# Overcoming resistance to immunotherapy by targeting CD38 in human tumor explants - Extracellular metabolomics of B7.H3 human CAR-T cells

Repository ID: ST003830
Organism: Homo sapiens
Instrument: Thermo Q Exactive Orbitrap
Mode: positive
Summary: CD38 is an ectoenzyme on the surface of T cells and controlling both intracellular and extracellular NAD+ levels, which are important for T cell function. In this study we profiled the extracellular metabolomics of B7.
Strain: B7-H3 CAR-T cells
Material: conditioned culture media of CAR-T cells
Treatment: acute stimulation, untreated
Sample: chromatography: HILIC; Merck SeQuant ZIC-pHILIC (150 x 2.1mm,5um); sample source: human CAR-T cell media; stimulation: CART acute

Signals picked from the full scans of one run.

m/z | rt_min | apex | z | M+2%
309.129 | 10.91 | 4.1e6 | - | -
128.071 | 10.93 | 3.5e6 | - | -
147.077 | 10.97 | 1.4e7 | - | -
441.146 | 11.07 | 9.3e6 | 1 | -
337.172 | 11.09 | 6.8e8 | 1 | 2
319.161 | 11.09 | 1.3e7 | 1 | 2
335.156 | 11.13 | 4.9e6 | 1 | 84
146.081 | 11.18 | 3.9e6 | 1 | -
175.144 | 11.20 | 2.3e7 | 1 | -
203.150 | 11.32 | 8.4e7 | 1 | -
233.125 | 11.32 | 2.4e7 | 1 | 1
128.071 | 11.34 | 4.1e6 | - | -
130.050 | 11.38 | 9.8e6 | - | -
430.099 | 11.47 | 7.0e6 | 1 | 8
156.077 | 11.49 | 6.0e6 | - | -
277.103 | 11.53 | 6.1e6 | 1 | 2
370.074 | 11.57 | 8.2e6 | 1 | 8
442.147 | 11.57 | 6.2e6 | 1 | 3
177.087 | 11.59 | 6.5e6 | 1 | -
304.162 | 11.65 | 9.1e6 | 1 | 1
205.155 | 11.71 | 6.5e6 | 1 | -
309.166 | 11.79 | 2.0e7 | 1 | 2
189.160 | 12.14 | 1.2e7 | 1 | -
133.097 | 12.50 | 7.2e7 | 1 | 1
116.071 | 12.50 | 7.1e7 | 1 | -
115.087 | 12.50 | 2.1e7 | 1 | -
117.074 | 12.50 | 4.3e6 | 1 | -
134.101 | 12.59 | 3.4e6 | - | -
161.129 | 12.63 | 4.8e6 | - | -
161.129 | 12.83 | 2.3e7 | 1 | 1
247.140 | 13.20 | 9.2e6 | 1 | 1
177.087 | 13.28 | 1.7e7 | 1 | 1
156.077 | 13.28 | 4.8e6 | 1 | -
118.086 | 13.28 | 3.5e6 | - | -
131.090 | 13.36 | 5.1e6 | - | -
118.086 | 13.40 | 3.6e6 | - | -
129.102 | 13.44 | 6.5e6 | - | -
128.071 | 13.44 | 3.3e6 | - | -
137.104 | 13.50 | 5.5e6 | - | -
358.201 | 13.52 | 5.0e6 | - | -
191.077 | 13.52 | 3.5e6 | - | -
147.113 | 13.56 | 3.3e8 | 1 | -
130.086 | 13.56 | 1.7e8 | 1 | -
129.102 | 13.56 | 8.7e6 | 1 | -
137.104 | 13.56 | 6.7e6 | - | -
128.071 | 13.56 | 3.9e6 | - | -
169.095 | 13.56 | 3.4e6 | 1 | -
212.095 | 13.58 | 2.2e7 | 1 | 5
155.127 | 13.58 | 1.4e7 | - | -
84.081 | 13.58 | 1.2e7 | 1 | -
118.086 | 13.58 | 3.7e6 | - | -
148.116 | 13.65 | 1.3e7 | - | -
128.071 | 13.65 | 4.5e6 | - | -
130.098 | 13.79 | 5.1e6 | - | -
175.111 | 13.89 | 9.0e6 | - | -
130.098 | 13.98 | 1.5e7 | 1 | -
175.126 | 13.98 | 6.7e6 | - | -
175.129 | 14.00 | 4.6e6 | - | -
523.343 | 14.02 | 5.9e6 | 1 | -
70.065 | 14.02 | 3.9e6 | 1 | -
175.119 | 14.04 | 1.6e9 | 1 | -
349.231 | 14.04 | 3.3e7 | 1 | 1
130.098 | 14.04 | 1.8e7 | - | -
116.071 | 14.04 | 1.2e7 | - | -
219.109 | 14.04 | 7.5e6 | - | -
697.454 | 14.04 | 3.4e6 | 1 | -
158.093 | 14.06 | 1.6e7 | 1 | -
386.207 | 14.06 | 4.4e6 | - | -
176.116 | 14.08 | 2.2e7 | 1 | -
175.057 | 14.08 | 3.5e6 | - | -
185.127 | 14.10 | 1.5e7 | - | -
197.101 | 14.10 | 6.7e6 | - | -
177.123 | 14.10 | 6.0e6 | 1 | -
70.065 | 14.10 | 3.4e6 | - | -
371.212 | 14.16 | 6.8e6 | 1 | -
127.098 | 14.16 | 6.6e6 | 1 | -
127.098 | 14.21 | 5.1e6 | - | -
118.086 | 14.27 | 3.7e6 | - | -
189.135 | 14.52 | 2.7e7 | 1 | -
118.086 | 14.52 | 5.2e6 | - | -
128.071 | 14.62 | 3.3e6 | - | -
118.086 | 14.68 | 5.2e6 | 1 | -
118.086 | 15.05 | 5.0e6 | - | -
156.077 | 15.09 | 4.1e6 | - | -
118.086 | 15.37 | 5.1e6 | - | -
118.086 | 15.86 | 4.8e6 | - | -
132.102 | 15.92 | 7.7e6 | - | -
186.222 | 16.97 | 8.9e6 | 1 | -
124.087 | 17.17 | 5.2e6 | - | -
83.060 | 17.17 | 3.3e6 | - | -
165.087 | 17.21 | 6.0e6 | - | -
165.087 | 17.35 | 1.1e7 | - | -
165.087 | 17.41 | 1.2e7 | 1 | 1
128.948 | 17.54 | 3.9e6 | - | -
128.948 | 17.58 | 4.4e6 | - | -
130.958 | 17.62 | 4.7e6 | - | -
234.918 | 17.70 | 2.3e8 | 1 | 1
380.875 | 17.70 | 8.6e7 | - | -
486.839 | 17.70 | 3.5e7 | 1 | -
552.811 | 17.70 | 3.0e7 | - | -
530.829 | 17.70 | 1.3e7 | - | -
592.803 | 17.70 | 1.1e7 | 1 | -
636.793 | 17.70 | 1.1e7 | 1 | -
614.811 | 17.70 | 1.0e7 | 1 | 5
420.867 | 17.70 | 6.7e6 | - | -
720.775 | 17.70 | 5.5e6 | - | -
804.758 | 17.70 | 4.7e6 | 1 | -
354.895 | 17.70 | 4.2e6 | - | -
276.914 | 17.70 | 3.3e6 | - | -
128.954 | 17.72 | 7.1e8 | - | -
274.910 | 17.72 | 2.2e8 | - | -
340.882 | 17.72 | 1.3e8 | 1 | -
446.846 | 17.72 | 6.3e7 | - | -
358.893 | 17.72 | 1.2e7 | 1 | -
592.829 | 17.72 | 1.1e7 | - | -
658.775 | 17.72 | 9.6e6 | - | -
698.793 | 17.72 | 9.0e6 | 1 | -
822.794 | 17.72 | 7.7e6 | 1 | -
782.775 | 17.72 | 6.4e6 | - | -
398.885 | 17.72 | 3.9e6 | - | -
764.738 | 17.72 | 3.9e6 | - | -
738.812 | 17.75 | 7.6e6 | - | -
716.830 | 17.75 | 7.6e6 | - | -
128.959 | 17.75 | 6.2e6 | - | -
906.777 | 17.75 | 5.1e6 | - | -
314.903 | 17.77 | 1.1e7 | - | -
676.811 | 17.77 | 1.1e7 | 1 | 5
464.883 | 17.77 | 1.0e7 | - | -
208.939 | 17.79 | 1.7e7 | - | -
128.958 | 17.79 | 5.9e6 | - | -
130.958 | 17.79 | 4.6e6 | - | -
424.865 | 17.81 | 2.7e7 | - | -
508.847 | 17.81 | 1.5e7 | - | -
526.884 | 17.81 | 7.0e6 | - | -
275.914 | 17.81 | 5.4e6 | - | -
128.948 | 17.81 | 4.7e6 | - | -
884.794 | 17.81 | 4.6e6 | 1 | -
168.946 | 17.83 | 7.8e7 | - | -
318.900 | 17.83 | 3.1e7 | - | -
402.882 | 17.83 | 2.7e7 | - | -
486.865 | 17.83 | 1.6e7 | - | -
570.847 | 17.83 | 1.4e7 | - | -
654.830 | 17.83 | 1.1e7 | 1 | 6
129.957 | 17.83 | 8.5e6 | - | -
380.900 | 17.83 | 6.7e6 | - | -
252.928 | 17.85 | 1.3e7 | 1 | 2
632.848 | 17.87 | 8.6e6 | 1 | -
548.866 | 17.87 | 7.9e6 | 1 | 7
800.812 | 17.87 | 6.7e6 | - | -
760.793 | 17.87 | 4.1e6 | - | -
212.936 | 17.89 | 4.4e6 | - | -
296.918 | 17.91 | 1.2e7 | - | -
128.949 | 17.95 | 4.5e6 | - | -
124.087 | 18.02 | 1.8e7 | - | -
462.820 | 18.08 | 5.4e6 | 1 | 9
250.892 | 18.10 | 3.8e7 | 1 | 7
290.884 | 18.10 | 3.0e7 | 1 | 7
356.856 | 18.10 | 1.5e7 | 1 | 7
396.848 | 18.10 | 9.9e6 | 1 | 7
334.874 | 18.10 | 4.6e6 | 1 | -
184.920 | 18.12 | 1.5e7 | 1 | 7
94.930 | 18.12 | 3.3e6 | - | -
144.928 | 18.16 | 1.3e8 | 1 | 7
372.830 | 18.16 | 7.1e6 | 1 | 13
412.823 | 18.16 | 4.4e6 | 1 | 15
266.866 | 18.18 | 1.8e7 | 1 | 13
306.858 | 18.18 | 1.2e7 | 1 | 15
78.956 | 18.18 | 9.2e6 | - | -
175.119 | 18.18 | 6.7e6 | - | -
160.901 | 18.19 | 5.2e7 | - | -
162.900 | 18.19 | 7.9e6 | - | -
322.832 | 18.19 | 4.8e6 | 1 | 19
200.894 | 18.21 | 7.2e6 | - | -
282.840 | 18.21 | 6.9e6 | 1 | 21
94.930 | 18.23 | 7.3e6 | - | -
176.875 | 18.29 | 1.3e7 | 1 | 22
128.954 | 19.07 | 9.6e6 | - | -
343.145 | 19.29 | 9.7e6 | 2 | -
175.119 | 19.51 | 6.8e6 | 1 | -
118.086 | 19.89 | 4.6e6 | - | -
212.095 | 19.97 | 1.4e7 | 1 | 5
221.125 | 19.97 | 8.9e6 | 1 | -
132.102 | 19.97 | 5.6e6 | 1 | -
